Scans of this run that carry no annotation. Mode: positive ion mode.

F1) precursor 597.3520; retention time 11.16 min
mz,intensity
73.028,49
103.079,47
212.204,60
215.103,47
246.116,40
273.163,38
313.898,53
319.216,49
327.254,49
353.795,36
373.162,42
373.243,36
383.773,47
385.021,58
395.225,47
407.021,45
439.915,40
456.215,45
490.912,55
512.352,49
515.077,100
535.391,38
539.269,38
550.105,62
570.346,40
578.015,68
579.545,38
583.335,49

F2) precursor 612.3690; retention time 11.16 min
mz,intensity
133.108,45
145.062,32
176.143,77
177.117,73
241.216,67
253.199,32
271.014,33
277.196,35
297.058,32
336.986,43
372.013,47
375.232,40
387.286,32
396.317,35
405.225,38
443.268,65
467.270,43
470.358,32
487.265,38
500.749,63
509.378,43
519.358,35
537.297,100
544.406,32
571.378,33
577.469,37
589.379,32
595.087,77

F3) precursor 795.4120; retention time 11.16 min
mz,intensity
99.101,1
167.076,1
211.966,1
226.155,1
331.169,2
345.211,1
378.212,1
424.005,1
467.414,1
493.833,1
525.823,1
534.006,3
535.118,1
553.403,1
596.981,1
648.310,1
692.941,1
714.945,1
730.929,1
739.420,1
754.213,1
754.274,1
761.871,2
777.574,1
781.417,2
790.079,3
795.419,100

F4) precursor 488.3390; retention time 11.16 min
mz,intensity
105.035,12
123.123,11
157.093,12
175.149,10
191.067,9
216.912,9
233.144,9
237.956,8
260.958,9
293.195,8
305.166,15
320.216,8
352.211,8
364.093,9
366.164,11
367.277,11
368.024,8
376.237,9
405.121,11
406.447,9
422.254,11
430.272,9
442.267,9
443.227,11
444.176,17
444.199,17
449.198,10
488.339,100

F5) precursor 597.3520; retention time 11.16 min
mz,intensity
115.084,55
120.987,66
133.085,66
184.210,66
237.223,50
244.194,68
245.087,58
252.072,66
281.119,87
287.236,63
306.252,100
308.189,89
323.157,87
338.015,61
368.219,55
387.182,61
388.114,53
401.166,79
405.241,71
411.162,79
412.290,55
439.248,53
443.232,55
466.467,55
471.245,63
513.119,58
578.032,79
578.693,71

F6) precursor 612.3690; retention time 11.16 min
mz,intensity
59.050,12
137.063,11
147.008,48
159.001,33
195.148,14
297.870,14
312.268,12
314.042,12
319.154,18
346.169,14
347.269,11
381.298,12
391.237,23
426.939,13
438.678,11
444.137,12
449.777,11
480.305,20
513.373,13
531.761,20
540.323,20
540.499,33
547.755,14
572.172,11
583.286,14
591.384,15
593.011,11
612.375,100

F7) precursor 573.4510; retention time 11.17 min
mz,intensity
93.065,17
215.089,13
230.112,14
231.121,13
249.191,18
281.012,14
284.907,15
287.162,16
291.280,14
292.196,100
292.215,13
293.202,13
301.169,14
303.215,20
371.159,13
389.331,20
390.334,23
391.164,16
431.240,16
436.067,15
485.360,17
492.408,25
504.306,17
511.140,31
513.438,26
537.852,18
546.371,24
557.309,19

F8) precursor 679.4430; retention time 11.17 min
mz,intensity
101.098,59
155.112,52
304.138,65
327.151,100
341.022,48
352.252,46
368.699,70
423.348,50
493.180,39
508.300,67
519.207,65
561.406,43
586.973,41
589.777,41
621.324,39
622.389,48
631.268,48
639.235,63
640.102,41
658.821,54
663.393,67
671.947,43

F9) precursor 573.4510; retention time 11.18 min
mz,intensity
117.056,24
159.134,19
183.170,19
198.049,22
249.041,22
249.184,24
251.128,21
259.099,40
292.197,100
292.211,22
293.220,44
319.264,19
345.939,24
360.258,21
364.018,23
381.209,26
392.392,36
396.978,20
410.089,21
487.692,35
492.265,21
492.576,53
493.235,26
500.305,30
513.341,21
537.291,32
555.414,26

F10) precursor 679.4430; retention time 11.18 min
mz,intensity
119.020,2
174.036,2
248.045,2
360.178,2
377.200,2
422.196,4
451.256,2
477.009,2
500.891,2
510.225,2
511.211,4
539.015,2
559.242,2
574.803,2
582.261,2
585.076,2
591.734,2
598.913,2
603.093,3
613.562,2
640.161,2
661.813,2
679.452,100

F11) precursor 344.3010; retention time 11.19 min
mz,intensity
117.963,19
153.114,16
175.060,18
191.076,15
203.096,22
214.160,20
217.088,15
217.193,13
219.052,20
219.106,15
234.213,13
243.114,15
243.175,13
245.161,15
245.210,13
263.175,22
274.016,14
287.161,43
303.122,15
315.177,23
333.998,13
344.296,100

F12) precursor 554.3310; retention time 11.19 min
mz,intensity
130.044,41
133.080,33
151.142,33
189.122,33
191.138,35
211.076,31
241.218,31
273.167,33
306.208,31
311.123,31
341.107,35
374.067,31
376.284,31
385.172,33
386.185,53
414.108,33
429.114,33
463.291,55
472.956,36
475.323,79
493.791,40
508.324,35
511.217,41
518.851,47
521.286,50
525.215,41
537.089,57
546.328,100

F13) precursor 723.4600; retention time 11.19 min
mz,intensity
103.073,6
133.091,7
165.132,3
385.192,3
400.303,3
421.087,6
425.198,3
429.100,4
446.359,10
451.279,6
462.095,3
487.761,3
523.203,3
526.822,3
528.373,4
558.463,3
578.733,26
587.273,3
618.703,3
644.208,3
644.567,3
671.089,3
683.002,4
705.609,5
723.467,100

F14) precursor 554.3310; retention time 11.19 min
mz,intensity
89.064,40
133.081,60
133.090,40
167.114,38
175.107,47
225.130,43
250.178,43
272.839,64
273.960,38
280.175,77
304.124,47
312.830,40
336.073,100
339.869,40
361.278,66
365.210,43
381.178,40
385.095,43
399.141,60
415.247,47
438.405,53
453.405,51
496.322,53
513.354,45
518.355,49
522.258,53
533.264,81
534.648,49

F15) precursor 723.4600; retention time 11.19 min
mz,intensity
112.115,9
199.101,8
205.130,4
274.028,5
280.992,5
300.179,5
341.926,4
375.248,5
376.334,16
480.532,5
511.205,15
523.163,5
577.285,5
594.035,8
603.374,8
619.263,4
631.378,6
632.400,5
633.975,5
667.315,5
680.062,5
683.413,8
684.403,5
686.067,5
688.180,5
706.383,8
708.391,4
723.453,100

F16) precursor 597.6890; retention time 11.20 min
mz,intensity
73.031,30
100.116,62
133.087,100
145.101,32
171.134,44
179.072,45
202.045,42
230.156,41
241.150,32
256.193,42
262.211,35
276.161,41
283.248,44
307.174,33
308.151,33
323.261,64
376.325,32
438.284,36
449.180,33
469.859,39
496.345,44
498.265,38
517.009,36
517.249,42
555.405,36
557.279,35
562.423,45
566.652,36

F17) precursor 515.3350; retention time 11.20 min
mz,intensity
60.058,31
69.048,33
134.071,27
183.037,47
194.024,27
196.211,26
219.063,26
275.174,51
320.135,34
323.152,37
333.198,26
387.182,61
389.282,46
403.239,60
406.065,34
415.821,36
422.883,26
441.382,29
445.320,81
458.190,36
458.360,37
474.286,40
475.113,69
475.262,100
476.276,26
498.349,27
499.357,31
508.019,30

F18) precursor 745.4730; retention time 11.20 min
mz,intensity
113.139,2
117.083,2
191.122,2
235.284,3
300.283,3
427.246,3
428.803,5
478.137,2
478.767,2
495.380,2
511.808,7
512.560,2
547.365,3
557.363,2
567.063,3
604.528,4
605.505,2
605.557,2
654.052,2
661.391,4
662.055,2
675.480,2
683.309,3
688.385,3
691.706,2
699.390,2
727.280,2
745.482,100

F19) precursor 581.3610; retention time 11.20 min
mz,intensity
271.158,64
285.251,47
288.192,77
290.957,40
302.261,100
353.234,38
396.217,53
407.270,83
443.777,38
449.261,42
449.276,64
459.941,40
473.313,43
490.305,64
502.227,45
509.761,38
536.365,75
537.336,45
540.345,62
540.371,72
545.356,91

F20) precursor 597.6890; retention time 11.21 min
mz,intensity
103.040,52
113.063,50
133.084,100
145.116,43
177.117,52
183.055,52
191.090,54
192.984,46
194.113,43
235.127,43
251.135,52
259.159,89
360.030,83
371.346,83
385.340,46
387.208,63
427.263,50
430.017,74
494.131,52
495.389,46
509.819,48
518.167,61
531.244,50
534.342,54
534.707,48
556.344,46
557.227,46
579.025,65

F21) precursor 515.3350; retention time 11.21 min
mz,intensity
121.033,38
187.152,33
188.132,27
207.067,32
221.141,42
244.836,32
259.073,29
273.213,41
274.097,29
274.175,30
317.159,86
379.156,29
401.148,27
414.341,30
422.252,38
439.340,30
441.272,36
443.323,36
457.324,29
457.353,100
458.342,41
458.368,30
460.221,58
473.233,64
474.170,32
475.215,30
475.320,39
497.306,36

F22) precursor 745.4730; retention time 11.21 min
mz,intensity
178.148,3
184.118,4
250.072,3
250.794,4
287.976,4
299.091,4
399.053,4
450.746,3
501.699,3
516.735,3
526.301,3
528.293,7
532.346,3
566.634,3
573.807,3
603.543,4
604.534,3
605.540,4
622.035,3
644.921,3
650.464,4
658.970,4
663.418,4
664.844,3
745.475,100

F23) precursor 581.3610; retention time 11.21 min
mz,intensity
89.059,27
164.107,22
178.045,25
208.137,26
230.089,27
247.050,26
285.193,25
341.022,27
353.322,26
387.145,38
393.116,27
399.917,38
435.274,25
441.236,33
498.364,43
512.822,30
534.292,27
538.400,25
541.298,43
564.417,53
567.948,67
581.354,100

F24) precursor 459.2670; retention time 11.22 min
mz,intensity
111.045,36
129.072,21
134.940,23
135.083,24
177.107,21
196.149,37
231.067,56
231.093,25
263.063,27
265.105,60
310.850,24
326.322,24
336.201,26
337.155,24
362.178,21
377.255,21
387.478,31
400.233,37
401.155,23
402.102,27
418.261,24
419.246,100
429.293,39
442.285,23
457.131,27

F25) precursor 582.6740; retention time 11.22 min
mz,intensity
130.037,35
139.150,26
224.890,42
264.150,29
279.071,42
303.040,28
306.864,29
323.197,29
335.329,63
357.166,26
393.185,33
419.764,28
455.347,28
537.317,40
539.388,33
542.354,31
543.160,26
547.298,35
547.356,94
553.493,32
555.348,36
561.353,42
565.088,54
565.333,33
565.389,29
567.304,100
582.669,81

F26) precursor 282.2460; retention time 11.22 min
mz,intensity
67.059,24
69.072,13
79.053,17
81.068,17
81.073,12
83.049,13
83.082,11
83.092,20
93.063,14
93.072,11
95.083,29
95.089,100
95.096,23
97.105,40
107.080,11
107.087,34
109.101,40
109.113,13
121.099,19
123.123,27
125.096,21
131.912,13
134.101,14
135.115,20
135.122,27
149.134,33
247.249,14
268.213,14

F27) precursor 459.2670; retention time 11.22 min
mz,intensity
94.075,41
104.105,70
130.955,48
156.081,41
166.121,45
183.042,55
191.937,45
246.098,55
255.026,45
264.070,50
272.222,66
275.222,59
285.180,41
332.302,100
335.147,52
335.195,84
358.204,43
365.254,48
377.200,45
414.342,61
418.254,75
419.254,93
429.767,43

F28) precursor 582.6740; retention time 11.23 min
mz,intensity
99.984,39
113.097,39
146.063,53
199.094,49
208.138,59
217.045,49
298.279,61
301.091,88
306.217,49
384.208,47
388.973,45
415.250,43
439.176,53
440.309,51
445.362,39
463.814,49
467.271,59
497.212,51
521.395,43
524.430,45
525.095,43
539.418,47
543.034,100
543.264,47
556.318,41
556.408,45
564.383,45
568.668,51

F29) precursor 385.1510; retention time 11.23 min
mz,intensity
93.001,26
114.022,22
122.027,24
162.999,28
197.065,19
207.058,18
208.962,22
224.117,25
238.870,18
265.209,20
304.207,18
308.191,22
309.056,20
318.164,18
345.221,18
367.276,100
368.149,39
368.246,55

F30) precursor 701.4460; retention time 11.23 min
mz,intensity
103.976,2
163.148,2
174.029,2
176.114,3
190.959,3
311.223,4
332.714,2
344.701,3
385.239,3
390.111,2
428.842,2
475.204,2
503.303,2
527.129,2
534.401,2
540.659,2
553.369,2
624.329,2
625.143,2
628.415,2
628.903,3
656.754,3
660.896,2
665.897,2
677.135,2
680.449,2
686.443,2
701.452,100

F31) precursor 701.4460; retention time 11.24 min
mz,intensity
59.051,3
103.080,3
104.105,1
133.095,3
175.118,1
175.133,2
179.120,1
183.015,1
191.108,1
243.807,1
321.196,4
349.202,2
362.933,2
410.127,1
455.841,2
465.744,2
475.952,3
487.216,3
494.209,1
550.846,1
573.024,1
589.467,4
617.632,4
630.518,1
633.459,2
679.433,1
687.411,4
701.450,100

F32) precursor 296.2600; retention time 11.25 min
mz,intensity
71.046,7
71.086,4
83.055,4
85.028,9
85.097,3
95.085,4
105.074,3
109.104,7
110.071,3
126.059,3
135.114,6
144.137,3
168.092,5
171.100,3
172.002,3
172.113,4
183.108,4
199.103,4
199.113,3
214.221,100
215.141,3
215.227,11
225.157,4
226.135,11
236.240,4
253.093,6
255.218,4
268.124,3

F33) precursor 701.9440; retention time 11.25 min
mz,intensity
72.985,34
101.059,33
133.076,31
138.130,36
187.114,74
189.123,36
267.194,31
387.948,33
486.216,39
486.886,41
491.099,33
502.108,48
503.314,100
527.175,33
570.383,34
572.000,33
581.279,52
609.067,33
624.374,33
641.440,34
646.422,34
647.186,33
655.231,56
657.218,33
661.422,34
675.390,34
687.850,39
689.923,52

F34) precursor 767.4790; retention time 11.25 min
mz,intensity
133.084,30
304.992,24
386.191,24
439.150,21
459.297,24
495.804,24
529.119,26
536.890,46
538.622,25
565.269,30
593.302,24
599.265,23
618.344,25
643.118,61
649.428,24
688.521,100
698.551,50
698.915,48
702.423,82
702.928,25
707.392,21
707.665,42
709.500,27
714.809,25
724.984,45
726.968,54
727.170,27
728.472,42

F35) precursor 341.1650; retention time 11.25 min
mz,intensity
148.033,18
183.124,27
186.158,43
218.167,60
225.075,70
236.128,23
239.082,26
239.093,100
239.104,26
240.103,55
253.100,43
254.109,29
267.119,29
267.132,27
268.131,29
268.141,34
278.203,38
281.135,41
281.149,30
282.140,29
285.153,22
295.144,40
295.155,31
313.197,20
323.251,20
324.188,82
325.184,29
325.197,35

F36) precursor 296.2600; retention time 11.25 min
mz,intensity
54.043,6
69.067,5
83.086,12
93.070,6
95.049,5
95.085,18
111.041,5
122.975,6
130.132,6
147.122,6
149.139,19
153.071,8
158.161,7
165.036,6
171.119,5
173.094,6
214.214,100
214.225,20
215.221,52
224.146,6
225.070,5
234.073,5
241.176,6
252.115,5
253.175,5
256.239,6
256.253,5
281.101,6

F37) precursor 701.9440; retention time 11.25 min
mz,intensity
125.099,1
226.954,1
237.167,1
304.891,1
318.240,1
383.170,1
394.897,2
470.154,1
471.143,1
484.168,1
499.017,1
501.112,3
503.305,1
514.884,2
568.254,1
582.703,1
603.111,1
604.548,1
615.106,2
626.385,1
655.210,1
659.331,1
661.141,2
668.325,1
680.426,1
685.477,1
686.733,1
701.954,100

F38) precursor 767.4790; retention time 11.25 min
mz,intensity
199.089,40
309.172,40
336.192,42
348.926,58
353.204,38
403.146,46
443.128,40
496.832,100
530.256,58
533.191,63
552.239,48
565.276,44
576.876,54
588.871,63
625.340,42
650.031,38
653.794,40
673.016,46
688.529,98
693.439,48
723.035,42
726.981,48
752.915,50

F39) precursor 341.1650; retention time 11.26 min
mz,intensity
127.114,18
134.063,22
143.083,15
169.864,17
171.122,20
188.144,14
195.090,16
197.046,16
202.149,15
207.103,20
211.150,18
212.058,22
215.105,17
225.139,18
239.091,64
240.097,47
253.095,33
253.106,22
269.119,15
272.131,14
279.213,14
281.140,28
296.162,14
301.077,46
310.180,28
323.166,16
324.194,100
325.195,51

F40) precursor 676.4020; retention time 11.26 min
mz,intensity
117.088,76
117.097,59
175.146,29
186.127,100
194.126,69
237.128,71
264.188,36
268.163,64
309.188,39
327.207,33
336.149,32
357.137,33
387.296,53
393.680,36
405.965,31
410.355,47
424.998,36
488.461,35
533.132,32
535.004,29
541.663,29
543.351,38
545.655,39
576.807,29
622.245,36
635.023,57
667.379,71
668.169,32

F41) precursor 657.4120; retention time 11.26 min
mz,intensity
100.956,24
145.115,20
175.146,19
208.135,20
282.285,31
301.079,33
306.283,35
329.127,19
345.177,27
373.235,71
408.220,20
415.251,20
433.244,22
448.148,23
451.997,22
459.094,69
460.736,19
462.226,35
469.298,27
506.893,23
536.955,100
562.926,65
586.421,28
605.172,24
618.050,19
621.373,20
622.392,20
642.053,23

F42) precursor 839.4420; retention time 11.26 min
mz,intensity
131.067,1
133.080,1
146.110,1
177.061,1
244.168,1
354.214,1
383.139,1
385.198,1
410.192,2
458.328,1
568.991,1
612.381,1
621.941,1
635.754,2
646.206,1
651.366,1
651.392,2
716.924,1
723.395,1
730.897,1
758.853,1
771.289,1
782.233,1
793.434,1
799.333,1
808.393,1
823.612,1
839.440,100

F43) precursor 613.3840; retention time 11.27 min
mz,intensity
95.093,33
101.060,22
117.094,53
125.021,21
133.080,46
133.085,34
161.020,22
177.112,33
203.036,25
221.138,24
233.171,26
266.176,25
269.219,27
298.975,35
301.076,26
369.673,48
385.182,100
386.237,44
399.763,37
409.213,26
415.248,97
445.228,24
483.230,24
487.319,22
507.022,22
508.964,22
572.407,25
611.766,47

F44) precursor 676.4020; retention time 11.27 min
mz,intensity
59.052,36
117.100,55
186.117,28
203.072,100
267.187,28
386.178,31
416.216,46
443.141,35
485.345,34
542.979,28
572.370,35
577.413,27
631.437,28

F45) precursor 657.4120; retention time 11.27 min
mz,intensity
64.977,34
133.087,34
164.109,48
177.115,72
198.146,81
213.224,43
223.137,31
230.147,60
243.810,43
309.206,31
327.201,45
334.219,53
354.078,31
376.275,50
383.835,48
385.157,31
459.278,79
520.160,38
525.515,38
528.797,66
529.372,48
557.183,33
558.936,34
571.362,100
574.214,34
600.836,41
632.387,33
643.374,41

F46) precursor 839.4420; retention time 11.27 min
mz,intensity
221.135,1
294.928,1
328.228,1
368.009,1
409.711,1
493.206,1
504.292,3
567.236,1
589.798,1
602.465,3
612.041,1
614.847,1
628.871,1
664.649,1
665.954,1
669.211,2
735.622,1
743.303,1
781.581,1
782.154,1
788.386,1
799.268,1
801.885,1
807.480,1
821.387,1
822.626,1
824.474,1
839.446,100

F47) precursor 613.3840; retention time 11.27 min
mz,intensity
117.092,76
131.075,71
133.083,97
146.114,97
175.112,74
221.053,68
221.146,100
245.110,97
270.256,59
271.142,59
284.876,71
305.215,91
326.173,62
342.212,59
348.005,62
353.195,62
373.277,59
386.173,62
429.021,97
430.358,62
487.339,62
504.608,74
511.866,62
543.836,62
548.539,65
550.317,68
573.360,68
574.221,71

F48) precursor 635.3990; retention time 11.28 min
mz,intensity
175.141,100
209.163,28
233.176,20
266.032,36
289.214,30
335.935,21
338.993,22
383.273,30
387.709,17
389.133,39
436.113,27
460.147,18
469.391,19
536.510,17
537.019,19
552.980,40
576.266,17
593.385,32
611.876,21
624.386,30
631.291,22

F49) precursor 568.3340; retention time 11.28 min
mz,intensity
110.104,52
129.023,50
151.147,45
231.100,79
237.081,43
240.236,48
289.151,100
291.144,52
301.281,60
325.260,50
356.310,48
376.173,43
376.257,48
397.754,57
401.164,43
401.286,55
403.118,48
419.772,43
434.181,45
441.787,52
453.032,55
497.336,52
499.650,60
501.252,71
527.250,76
535.328,79
551.415,43
552.325,45

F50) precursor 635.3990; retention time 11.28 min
mz,intensity
87.049,28
89.069,36
107.097,73
117.089,21
147.103,30
256.970,40
268.275,29
284.172,23
305.915,20
309.276,33
378.852,39
392.980,39
403.222,21
416.017,43
419.440,20
465.962,20
486.282,37
526.379,21
549.145,23
559.281,29
576.295,100
577.360,20
588.986,31
605.592,57
607.368,20
623.856,24
624.472,20
624.880,26

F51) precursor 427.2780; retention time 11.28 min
mz,intensity
59.063,14
121.103,23
127.122,11
159.112,16
175.033,12
176.813,20
189.015,42
217.157,11
249.084,14
263.109,11
287.084,13
299.190,13
301.138,42
301.156,55
302.145,12
319.299,12
324.334,13
327.273,11
327.986,16
336.183,13
345.193,15
369.302,14
382.241,15
382.326,13
386.164,23
386.185,100
387.179,34
387.274,11

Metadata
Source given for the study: cover crops
Preparation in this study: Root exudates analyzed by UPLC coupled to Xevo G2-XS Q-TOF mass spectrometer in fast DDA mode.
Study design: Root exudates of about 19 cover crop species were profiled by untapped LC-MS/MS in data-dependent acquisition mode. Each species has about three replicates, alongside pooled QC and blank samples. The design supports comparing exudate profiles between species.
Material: root exudate
Study: CoverCrop RootExudates LCMS/MS DDA
